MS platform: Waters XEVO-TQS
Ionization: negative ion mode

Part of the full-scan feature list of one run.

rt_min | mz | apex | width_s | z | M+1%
17.23 | 277.190 | 4.3e6 | 55 | - | -
17.23 | 280.775 | 4.3e6 | 240 | - | -
17.28 | 235.004 | 6.1e6 | 63 | - | -
17.28 | 140.770 | 4.7e6 | 105 | - | -
17.28 | 226.810 | 4.3e6 | 87 | - | -
17.32 | 293.002 | 9.6e6 | 295 | - | -
17.32 | 178.733 | 8.9e6 | 292 | - | -
17.41 | 137.953 | 4.5e6 | 82 | - | -
17.45 | 156.647 | 6.4e6 | 332 | - | -
17.45 | 143.075 | 5.7e6 | 292 | - | -
17.50 | 325.521 | 6.7e6 | 71 | - | -
17.50 | 227.322 | 5.9e6 | 324 | - | -
17.50 | 198.963 | 5.5e6 | 269 | - | -
17.50 | 326.161 | 4.5e6 | 55 | - | -
17.54 | 282.695 | 1.1e7 | 298 | - | -
17.54 | 178.605 | 7.3e6 | 248 | - | -
17.54 | 296.650 | 5.0e6 | 256 | - | -
17.54 | 283.848 | 4.6e6 | 82 | - | -
17.58 | 283.464 | 1.5e7 | 242 | - | -
17.58 | 282.631 | 7.4e6 | 187 | - | -
17.58 | 311.566 | 5.6e6 | 179 | - | -
17.58 | 196.530 | 4.7e6 | 37 | - | -
17.63 | 324.880 | 1.4e7 | 332 | - | -
17.63 | 157.351 | 6.5e6 | 319 | - | -
17.67 | 254.721 | 1.2e7 | 350 | - | -
17.67 | 297.419 | 4.9e6 | 119 | - | -
17.72 | 283.143 | 1.8e7 | 266 | - | -
17.72 | 282.887 | 1.5e7 | 279 | - | -
17.72 | 325.200 | 1.5e7 | 279 | - | -
17.72 | 226.746 | 4.6e6 | 58 | - | -
17.76 | 310.926 | 9.3e6 | 358 | - | -
17.76 | 280.967 | 5.2e6 | 256 | - | -
17.76 | 76.877 | 4.6e6 | 42 | - | -
17.80 | 254.977 | 1.8e7 | 303 | - | -
17.80 | 220.792 | 4.6e6 | 26 | - | -
17.85 | 311.310 | 1.1e7 | 277 | - | -
17.85 | 283.656 | 6.6e6 | 129 | - | -
17.85 | 242.238 | 4.4e6 | 16 | - | -
17.89 | 283.079 | 1.8e7 | 271 | - | -
17.94 | 274.822 | 6.2e6 | 53 | - | -
17.94 | 143.203 | 6.1e6 | 213 | - | -
17.94 | 283.976 | 4.6e6 | 66 | - | -
17.98 | 283.400 | 1.4e7 | 314 | - | -
17.98 | 225.210 | 4.5e6 | 53 | - | -
18.02 | 310.541 | 9.3e6 | 18 | - | -
18.02 | 268.804 | 5.2e6 | 385 | - | -
18.02 | 212.790 | 5.2e6 | 37 | - | -
18.02 | 169.130 | 5.0e6 | 216 | - | -
18.02 | 256.193 | 4.4e6 | 121 | - | -
18.07 | 268.996 | 7.1e6 | 240 | - | -
18.07 | 227.258 | 6.4e6 | 55 | - | -
18.07 | 198.643 | 4.6e6 | 40 | - | -
18.16 | 324.560 | 8.8e6 | 124 | - | -
18.16 | 171.115 | 7.3e6 | 213 | - | -
18.16 | 185.007 | 6.2e6 | 274 | - | -
18.16 | 62.344 | 4.3e6 | 45 | - | -
18.20 | 255.425 | 1.5e7 | 285 | - | -
18.20 | 227.066 | 6.4e6 | 66 | - | -
18.20 | 269.124 | 5.2e6 | 324 | - | -
18.20 | 227.386 | 4.9e6 | 271 | - | -
18.20 | 336.787 | 4.9e6 | 92 | - | -
18.20 | 281.095 | 4.7e6 | 266 | - | -
18.20 | 221.241 | 4.5e6 | 79 | - | -
18.20 | 217.015 | 4.3e6 | 108 | - | -
18.20 | 137.761 | 4.3e6 | 171 | - | -
18.24 | 255.233 | 1.9e7 | 282 | - | -
18.24 | 255.297 | 1.6e7 | 319 | - | -
18.24 | 157.223 | 1.0e7 | 177 | - | -
18.24 | 293.386 | 9.0e6 | 61 | - | -
18.24 | 293.322 | 7.7e6 | 277 | - | -
18.24 | 226.938 | 5.3e6 | 261 | - | -
18.24 | 293.514 | 4.3e6 | 79 | - | -
18.29 | 311.118 | 1.1e7 | 327 | - | -
18.29 | 324.688 | 1.1e7 | 345 | - | -
18.29 | 156.839 | 8.2e6 | 256 | - | -
18.29 | 150.885 | 5.3e6 | 266 | - | -
18.29 | 256.129 | 4.8e6 | 103 | - | -
18.29 | 137.633 | 4.5e6 | 32 | - | -
18.29 | 217.208 | 4.5e6 | 21 | - | -
18.33 | 310.862 | 1.1e7 | 332 | - | -
18.33 | 227.002 | 6.9e6 | 53 | - | -
18.33 | 171.307 | 6.4e6 | 232 | - | -
18.33 | 275.142 | 5.8e6 | 314 | - | -
18.33 | 297.291 | 5.5e6 | 129 | - | -
18.33 | 198.835 | 5.4e6 | 242 | - | -
18.33 | 275.206 | 5.4e6 | 282 | - | -
18.37 | 282.951 | 1.6e7 | 282 | - | -
18.37 | 310.670 | 7.8e6 | 316 | - | -
18.37 | 170.731 | 5.7e6 | 263 | - | -
18.37 | 198.899 | 5.4e6 | 190 | - | -
18.37 | 142.819 | 5.2e6 | 221 | - | -
18.37 | 150.949 | 5.1e6 | 306 | - | -
18.37 | 256.257 | 4.9e6 | 232 | - | -
18.37 | 212.982 | 4.7e6 | 71 | - | -
18.37 | 184.815 | 4.7e6 | 140 | - | -
18.42 | 255.105 | 1.9e7 | 314 | - | -
18.42 | 255.169 | 1.8e7 | 285 | - | -
18.42 | 283.336 | 1.6e7 | 285 | - | -
18.42 | 339.091 | 1.0e7 | 240 | - | -
18.42 | 156.711 | 7.2e6 | 242 | - | -
18.42 | 199.027 | 6.3e6 | 250 | - | -
18.42 | 256.321 | 5.5e6 | 277 | - | -
18.42 | 179.373 | 5.4e6 | 250 | - | -
18.42 | 255.681 | 4.8e6 | 279 | - | -
18.42 | 242.110 | 4.5e6 | 84 | - | -
18.46 | 324.816 | 1.3e7 | 358 | - | -
18.46 | 283.592 | 8.6e6 | 76 | - | -
18.46 | 178.541 | 5.6e6 | 332 | - | -
18.46 | 150.821 | 5.4e6 | 266 | - | -
18.46 | 281.223 | 5.0e6 | 137 | - | -
18.51 | 157.095 | 9.6e6 | 274 | - | -
18.51 | 338.963 | 9.0e6 | 282 | - | -
18.51 | 310.798 | 8.4e6 | 353 | - | -
18.51 | 339.475 | 7.0e6 | 224 | - | -
18.51 | 274.758 | 5.2e6 | 356 | - | -
18.51 | 242.238 | 4.6e6 | 24 | - | -
18.55 | 324.624 | 9.6e6 | 119 | - | -
18.55 | 338.643 | 7.8e6 | 121 | - | -
18.55 | 227.130 | 6.0e6 | 126 | - | -
18.55 | 150.757 | 4.7e6 | 103 | - | -
18.55 | 277.126 | 4.7e6 | 82 | - | -
18.55 | 276.998 | 4.7e6 | 432 | - | -
18.59 | 283.015 | 1.7e7 | 282 | - | -
18.59 | 325.136 | 1.4e7 | 414 | - | -
18.59 | 324.752 | 1.2e7 | 306 | - | -
18.59 | 133.728 | 1.1e7 | 121 | - | -
18.59 | 227.194 | 6.3e6 | 192 | - | -
18.59 | 269.380 | 5.1e6 | 285 | - | -
18.59 | 185.199 | 4.8e6 | 374 | - | -
18.59 | 116.506 | 4.7e6 | 74 | - | -
18.64 | 325.329 | 1.3e7 | 353 | - | -
18.64 | 241.342 | 8.1e6 | 58 | - | -
18.64 | 336.915 | 5.0e6 | 213 | - | -
18.68 | 255.361 | 1.6e7 | 332 | - | -
18.68 | 283.528 | 1.1e7 | 242 | - | -
18.68 | 255.553 | 1.0e7 | 116 | - | -
18.68 | 171.371 | 5.3e6 | 282 | - | -
18.68 | 199.347 | 4.6e6 | 229 | - | -
18.73 | 254.913 | 1.8e7 | 332 | - | -
18.73 | 133.664 | 9.7e6 | 108 | - | -
18.73 | 171.051 | 7.7e6 | 237 | - | -
18.73 | 133.536 | 7.3e6 | 97 | - | -
18.73 | 296.907 | 7.0e6 | 269 | - | -
18.73 | 297.163 | 6.2e6 | 290 | - | -
18.73 | 185.327 | 4.8e6 | 140 | - | -
18.73 | 256.193 | 4.5e6 | 24 | - | -
18.73 | 252.992 | 4.4e6 | 16 | - | -
18.77 | 283.272 | 1.7e7 | 279 | - | -
18.77 | 179.053 | 1.2e7 | 237 | - | -
18.77 | 170.923 | 7.4e6 | 308 | - | -
18.77 | 170.859 | 7.1e6 | 213 | - | -
18.77 | 310.605 | 6.9e6 | 316 | - | -
18.77 | 134.368 | 6.6e6 | 121 | - | -
18.77 | 255.617 | 5.8e6 | 250 | - | -
18.77 | 240.637 | 5.0e6 | 82 | - | -
18.77 | 142.691 | 4.6e6 | 90 | - | -
18.81 | 282.759 | 1.3e7 | 298 | - | -
18.81 | 134.240 | 1.2e7 | 116 | - | -
18.81 | 133.792 | 1.1e7 | 124 | - | -
18.81 | 255.489 | 1.1e7 | 292 | - | -
18.81 | 184.943 | 4.9e6 | 361 | - | -
18.81 | 226.874 | 4.7e6 | 335 | - | -
18.81 | 310.157 | 4.5e6 | 47 | - | -
18.86 | 295.114 | 4.9e6 | 42 | - | -
18.86 | 325.649 | 4.5e6 | 219 | - | -
18.90 | 178.669 | 8.3e6 | 234 | - | -
18.90 | 199.091 | 5.9e6 | 319 | - | -
18.90 | 275.078 | 5.4e6 | 240 | - | -
18.90 | 213.110 | 4.9e6 | 84 | - | -
18.90 | 220.984 | 4.6e6 | 203 | - | -
18.90 | 283.912 | 4.5e6 | 90 | - | -
18.95 | 133.920 | 1.3e7 | 111 | - | -
18.95 | 134.048 | 1.2e7 | 140 | - | -
18.95 | 325.393 | 1.1e7 | 248 | - | -
18.95 | 142.947 | 5.8e6 | 253 | - | -
18.95 | 293.450 | 5.3e6 | 227 | - | -
18.95 | 280.903 | 4.9e6 | 277 | - | -
18.99 | 283.208 | 1.8e7 | 279 | - | -
18.99 | 134.176 | 1.3e7 | 119 | - | -
18.99 | 133.600 | 7.5e6 | 113 | - | -
18.99 | 339.539 | 6.3e6 | 69 | - | -
18.99 | 138.017 | 5.2e6 | 76 | - | -
19.03 | 311.182 | 1.2e7 | 221 | - | -
19.03 | 179.245 | 1.0e7 | 208 | - | -
19.03 | 265.027 | 7.3e6 | 219 | - | -
19.03 | 185.071 | 5.6e6 | 277 | - | -
19.03 | 297.419 | 5.0e6 | 66 | - | -
19.03 | 255.937 | 4.8e6 | 161 | - | -
19.03 | 117.211 | 4.6e6 | 374 | - | -
19.03 | 169.258 | 4.5e6 | 40 | - | -
19.08 | 178.989 | 1.1e7 | 292 | - | -
19.08 | 135.584 | 8.7e6 | 337 | - | -
19.08 | 199.219 | 6.8e6 | 108 | - | -
19.08 | 268.932 | 5.6e6 | 406 | - | -
19.12 | 134.112 | 1.2e7 | 121 | - | -
19.12 | 339.027 | 1.1e7 | 256 | - | -
19.12 | 134.304 | 1.0e7 | 126 | - | -
19.12 | 185.263 | 6.2e6 | 200 | - | -
19.17 | 241.086 | 7.8e6 | 179 | - | -
19.17 | 297.099 | 7.3e6 | 163 | - | -
19.17 | 242.302 | 4.3e6 | 29 | - | -
19.21 | 310.733 | 9.4e6 | 229 | - | -
19.21 | 297.291 | 6.2e6 | 74 | - | -
19.21 | 198.771 | 5.2e6 | 298 | - | -
19.21 | 216.631 | 4.4e6 | 16 | - | -
19.25 | 311.502 | 5.5e6 | 150 | - | -
19.25 | 267.524 | 4.3e6 | 29 | - | -
19.25 | 281.223 | 4.3e6 | 82 | - | -
19.30 | 178.797 | 1.1e7 | 295 | - | -
19.30 | 157.159 | 8.1e6 | 258 | - | -
19.30 | 170.795 | 7.3e6 | 174 | - | -
19.30 | 296.843 | 6.4e6 | 155 | - | -
19.30 | 143.011 | 6.1e6 | 282 | - | -
19.30 | 168.810 | 5.2e6 | 76 | - | -
19.30 | 266.500 | 4.6e6 | 34 | - | -
19.30 | 212.982 | 4.5e6 | 24 | - | -
19.34 | 179.181 | 1.0e7 | 269 | - | -
19.34 | 157.031 | 9.4e6 | 261 | - | -
19.34 | 311.374 | 8.0e6 | 261 | - | -
19.34 | 171.243 | 7.2e6 | 119 | - | -
19.34 | 297.227 | 6.4e6 | 300 | - | -
19.34 | 296.971 | 6.3e6 | 269 | - | -
19.34 | 274.950 | 5.4e6 | 440 | - | -
19.34 | 284.168 | 5.0e6 | 219 | - | -
19.34 | 281.351 | 4.6e6 | 58 | - | -
19.34 | 281.287 | 4.5e6 | 208 | - | -
19.34 | 158.951 | 4.4e6 | 40 | - | -
19.34 | 171.435 | 4.3e6 | 55 | - | -
19.38 | 325.265 | 1.5e7 | 377 | - | -
19.38 | 185.135 | 6.6e6 | 116 | - | -
19.38 | 151.141 | 5.7e6 | 256 | - | -
19.38 | 221.049 | 4.9e6 | 208 | - | -
19.38 | 94.803 | 4.8e6 | 42 | - | -
19.38 | 212.854 | 4.5e6 | 55 | - | -
19.43 | 254.785 | 1.5e7 | 269 | - | -
19.43 | 133.984 | 1.4e7 | 137 | - | -
19.43 | 325.457 | 1.1e7 | 285 | - | -
19.43 | 338.771 | 9.4e6 | 235 | - | -
19.43 | 171.179 | 7.4e6 | 232 | - | -
19.43 | 157.415 | 4.5e6 | 103 | - | -
19.43 | 142.755 | 4.3e6 | 245 | - | -
19.47 | 133.856 | 1.3e7 | 121 | - | -
19.47 | 311.054 | 9.7e6 | 277 | - | -
19.47 | 240.701 | 5.7e6 | 393 | - | -
19.47 | 274.566 | 5.5e6 | 250 | - | -
19.47 | 296.715 | 5.3e6 | 242 | - | -
19.47 | 283.976 | 4.5e6 | 58 | - | -
19.47 | 184.751 | 4.3e6 | 79 | - | -
19.52 | 178.925 | 1.3e7 | 266 | - | -
19.52 | 283.848 | 5.3e6 | 95 | - | -
19.52 | 241.918 | 4.8e6 | 187 | - | -
19.52 | 150.693 | 4.4e6 | 40 | - | -
19.56 | 324.944 | 1.4e7 | 316 | - | -
19.56 | 339.219 | 1.0e7 | 250 | - | -
19.56 | 156.967 | 8.5e6 | 240 | - | -
19.56 | 268.868 | 5.3e6 | 274 | - | -
19.56 | 264.643 | 5.1e6 | 345 | - | -
19.56 | 276.678 | 4.6e6 | 166 | - | -
19.60 | 136.161 | 1.1e7 | 282 | - | -
19.60 | 254.657 | 9.9e6 | 316 | - | -
19.60 | 136.225 | 8.6e6 | 387 | - | -
19.60 | 283.720 | 7.2e6 | 71 | - | -
19.60 | 325.585 | 5.5e6 | 356 | - | -
19.60 | 265.347 | 5.2e6 | 398 | - | -
19.60 | 185.327 | 4.4e6 | 74 | - | -
19.60 | 277.190 | 4.3e6 | 116 | - | -
19.65 | 310.990 | 9.8e6 | 390 | - | -
19.65 | 179.309 | 8.7e6 | 295 | - | -
19.65 | 241.022 | 8.2e6 | 200 | - | -
19.65 | 151.077 | 5.6e6 | 245 | - | -
19.65 | 268.740 | 4.5e6 | 182 | - | -
19.65 | 256.193 | 4.4e6 | 61 | - | -
19.69 | 276.742 | 6.0e6 | 200 | - | -
19.69 | 310.349 | 4.9e6 | 45 | - | -
19.69 | 220.856 | 4.5e6 | 153 | - | -
19.74 | 326.161 | 4.5e6 | 82 | - | -
19.74 | 140.770 | 4.5e6 | 314 | - | -
19.78 | 255.041 | 2.1e7 | 285 | - | -
19.78 | 170.987 | 8.4e6 | 37 | - | -
19.78 | 156.583 | 4.4e6 | 221 | - | -
19.82 | 254.849 | 1.7e7 | 314 | - | -
19.82 | 157.287 | 7.7e6 | 242 | - | -
19.82 | 265.283 | 7.3e6 | 113 | - | -
19.82 | 170.667 | 6.5e6 | 126 | - | -
19.82 | 311.502 | 5.4e6 | 95 | - | -
19.82 | 169.194 | 5.2e6 | 382 | - | -
19.82 | 184.815 | 4.6e6 | 61 | - | -
19.82 | 142.691 | 4.6e6 | 42 | - | -
19.87 | 309.709 | 5.2e6 | 79 | - | -
19.87 | 143.267 | 5.2e6 | 319 | - | -
19.87 | 276.870 | 5.2e6 | 366 | - | -
19.91 | 156.903 | 9.0e6 | 287 | - | -
19.91 | 267.332 | 8.3e6 | 163 | - | -
19.91 | 142.883 | 5.6e6 | 311 | - | -
19.96 | 140.962 | 6.1e6 | 311 | - | -
19.96 | 275.014 | 5.3e6 | 337 | - | -
20.00 | 140.898 | 5.6e6 | 416 | - | -
20.04 | 309.837 | 7.4e6 | 53 | - | -
20.04 | 265.411 | 4.8e6 | 84 | - | -
20.04 | 212.982 | 4.6e6 | 34 | - | -
20.09 | 242.110 | 4.6e6 | 87 | - | -
20.09 | 242.174 | 4.5e6 | 129 | - | -
20.09 | 325.713 | 4.5e6 | 103 | - | -
20.13 | 136.289 | 5.2e6 | 332 | - | -
20.13 | 151.205 | 4.7e6 | 37 | - | -
20.13 | 310.285 | 4.5e6 | 129 | - | -
20.18 | 276.934 | 5.6e6 | 158 | - | -
20.18 | 277.126 | 4.3e6 | 42 | - | -
20.22 | 241.406 | 7.2e6 | 216 | - | -
20.22 | 297.355 | 6.8e6 | 158 | - | -
20.22 | 274.630 | 5.5e6 | 287 | - | -
20.22 | 296.778 | 5.1e6 | 221 | - | -
20.26 | 184.879 | 6.1e6 | 50 | - | -
20.26 | 274.886 | 6.1e6 | 232 | - | -
20.35 | 199.155 | 5.6e6 | 300 | - | -
20.39 | 137.825 | 5.5e6 | 324 | - | -
20.44 | 143.139 | 6.8e6 | 190 | - | -
20.44 | 138.017 | 5.9e6 | 71 | - | -
20.44 | 114.650 | 5.5e6 | 256 | - | -
20.44 | 151.013 | 4.8e6 | 216 | - | -
20.44 | 241.470 | 4.7e6 | 158 | - | -
20.48 | 269.252 | 6.0e6 | 350 | - | -
20.48 | 226.810 | 5.1e6 | 187 | - | -
20.53 | 310.349 | 4.3e6 | 240 | - | -
20.57 | 274.694 | 5.7e6 | 337 | - | -
20.61 | 159.015 | 4.4e6 | 211 | - | -
20.66 | 158.887 | 5.0e6 | 258 | - | -
20.66 | 256.577 | 4.8e6 | 79 | - | -
20.66 | 309.645 | 4.6e6 | 142 | - | -
20.70 | 309.965 | 5.1e6 | 248 | - | -
20.75 | 275.078 | 5.1e6 | 63 | - | -
20.75 | 264.579 | 4.6e6 | 29 | - | -
20.75 | 158.951 | 4.5e6 | 177 | - | -
20.83 | 309.901 | 5.4e6 | 266 | - | -
20.88 | 310.157 | 5.3e6 | 187 | - | -
20.97 | 241.982 | 4.4e6 | 92 | - | -
20.97 | 276.678 | 4.4e6 | 34 | - | -
21.01 | 277.062 | 4.4e6 | 66 | - | -
21.05 | 293.258 | 8.5e6 | 303 | - | -
21.05 | 137.889 | 5.1e6 | 26 | - | -
21.05 | 201.203 | 4.3e6 | 26 | - | -
21.10 | 140.706 | 5.4e6 | 335 | - | -
21.14 | 309.517 | 5.3e6 | 47 | - | -
21.14 | 158.759 | 4.5e6 | 182 | - | -
21.23 | 296.778 | 5.1e6 | 137 | - | -
21.36 | 200.947 | 4.5e6 | 45 | - | -
21.41 | 311.502 | 5.0e6 | 148 | - | -
21.45 | 280.903 | 4.5e6 | 11 | - | -
21.54 | 309.709 | 5.4e6 | 142 | - | -
21.54 | 227.386 | 4.5e6 | 32 | - | -
21.58 | 296.715 | 5.5e6 | 66 | - | -
21.58 | 296.650 | 4.4e6 | 87 | - | -
21.62 | 141.218 | 4.8e6 | 261 | - | -
21.71 | 297.355 | 4.5e6 | 84 | - | -
21.76 | 311.950 | 4.4e6 | 40 | - | -
21.80 | 221.113 | 4.6e6 | 66 | - | -
21.80 | 299.083 | 4.5e6 | 58 | - | -
21.84 | 150.885 | 4.7e6 | 55 | - | -
21.89 | 141.026 | 5.3e6 | 385 | - | -
21.93 | 310.221 | 5.1e6 | 308 | - | -
21.93 | 275.078 | 5.0e6 | 163 | - | -
22.11 | 171.371 | 5.1e6 | 21 | - | -
22.11 | 233.148 | 4.9e6 | 13 | - | -
22.15 | 233.084 | 4.4e6 | 26 | - | -
22.20 | 137.889 | 4.3e6 | 113 | - | -
22.33 | 116.506 | 4.8e6 | 263 | - | -
22.59 | 196.914 | 5.3e6 | 84 | - | -
22.72 | 241.790 | 4.4e6 | 16 | - | -
22.94 | 299.211 | 5.0e6 | 103 | - | -
22.99 | 298.891 | 4.9e6 | 116 | - | -
23.03 | 298.763 | 5.2e6 | 155 | - | -
23.03 | 292.554 | 4.7e6 | 42 | - | -
23.21 | 185.711 | 4.4e6 | 24 | - | -
23.21 | 212.918 | 4.3e6 | 34 | - | -
23.43 | 299.019 | 4.3e6 | 142 | - | -
23.73 | 237.373 | 4.6e6 | 32 | - | -
23.78 | 158.951 | 5.1e6 | 37 | - | -
24.52 | 220.152 | 4.4e6 | 21 | - | -
24.61 | 201.331 | 4.3e6 | 34 | - | -
24.79 | 159.079 | 4.3e6 | 97 | - | -
